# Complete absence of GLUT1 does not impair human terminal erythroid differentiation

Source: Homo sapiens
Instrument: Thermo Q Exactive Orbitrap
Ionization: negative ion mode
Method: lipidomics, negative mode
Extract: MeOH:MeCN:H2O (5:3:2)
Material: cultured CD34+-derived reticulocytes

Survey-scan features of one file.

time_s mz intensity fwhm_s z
267 154.0864 1.8e4 19 -
267 615.2980 1.7e4 6 -
267 329.1244 1.6e4 8 -
267 299.0442 1.6e4 3 -
267 241.0564 1.5e4 7 -
267 815.1799 1.4e4 5 -
268 145.8644 3.8e4 8 -
268 162.9390 2.7e4 62 -
268 343.1772 2.5e4 31 -
268 285.1710 2.4e4 35 -
268 454.1722 2.3e4 57 -
268 429.1245 2.1e4 17 -
268 201.1491 1.5e4 7 -
268 172.0971 1.4e4 3 -
268 418.1958 3.4e4 69 -
268 431.1934 2.0e4 9 -
268 213.9634 1.7e4 15 -
268 251.1290 1.3e4 4 -
269 650.1398 2.0e4 22 -
269 341.2699 1.8e4 30 -
269 211.1700 1.7e4 6 -
269 373.1509 1.3e4 4 -
269 264.9501 1.9e4 22 -
269 302.1479 1.6e4 6 -
269 327.2178 1.6e4 3 -
270 341.1611 1.7e4 21 -
270 239.2015 1.4e4 3 -
270 526.2531 1.1e5 75 -
270 437.2085 6.2e4 72 -
270 291.1605 1.7e4 7 -
270 459.2605 1.4e4 4 -
270 173.8305 1.4e4 3 -
271 489.2499 5.9e4 77 -
271 304.0862 4.9e4 62 -
271 423.3848 1.8e4 30 -
271 267.1240 1.8e4 18 -
271 270.2157 1.8e4 31 -
271 399.2392 1.6e4 10 -
271 443.2286 1.5e4 7 -
271 357.2287 1.7e4 5 -
271 265.1482 1.2e5 67 -
271 145.8643 3.7e4 2 -
271 271.1917 2.6e4 59 -
271 287.1867 1.8e4 5 -
271 786.6741 1.7e4 9 -
271 471.2608 1.7e4 10 -
271 615.2984 1.5e4 6 -
271 209.9404 1.4e4 5 -
271 183.0656 1.3e4 5 -
272 375.1816 8.1e4 73 1
272 373.1873 3.5e4 67 -
272 227.9728 1.7e4 13 -
272 399.2028 1.6e4 8 -
272 223.9843 1.5e4 6 -
272 325.1846 1.6e5 67 -
272 301.1661 2.8e4 65 -
272 327.1452 2.6e4 58 -
272 385.1873 2.1e4 28 -
272 158.0813 1.3e4 3 -
273 297.1346 2.5e4 37 -
273 341.1968 2.2e4 47 -
273 127.8724 1.4e4 4 -
273 243.1602 3.6e4 68 -
273 490.2533 1.8e4 17 -
273 594.1234 1.8e4 10 -
273 375.2018 1.6e4 7 -
274 431.2292 2.6e4 58 -
274 285.0983 1.6e4 13 -
274 288.0309 1.5e5 88 1
274 145.8644 3.7e4 5 -
274 343.1404 2.4e4 49 -
274 479.2559 2.3e4 48 -
274 313.1298 2.2e4 37 -
274 333.1560 2.0e4 23 -
274 291.1605 1.7e4 7 -
274 283.1919 2.6e4 65 -
274 369.1923 2.0e4 14 -
274 383.2808 1.8e4 7 -
274 325.3114 1.5e4 3 -
274 131.0702 1.5e4 3 -
274 182.0816 1.3e4 3 -
275 287.1504 2.5e4 49 -
275 459.2245 1.9e4 21 -
275 269.1034 1.7e4 16 -
275 183.9301 1.7e4 6 -
275 649.0101 1.4e4 9 -
275 317.0589 1.3e4 5 -
275 215.1649 2.2e4 56 -
275 277.1446 2.1e4 20 -
275 269.1397 2.0e4 44 -
275 249.8167 1.7e4 4 -
275 337.0229 1.5e4 4 -
275 359.2078 1.5e4 4 -
276 211.1084 1.8e4 6 -
276 141.0910 1.6e4 14 -
276 179.0704 1.6e4 4 -
276 383.3173 1.6e4 5 -
276 289.9993 1.4e4 4 -
276 391.2863 4.0e4 71 -
276 214.9034 3.4e4 51 -
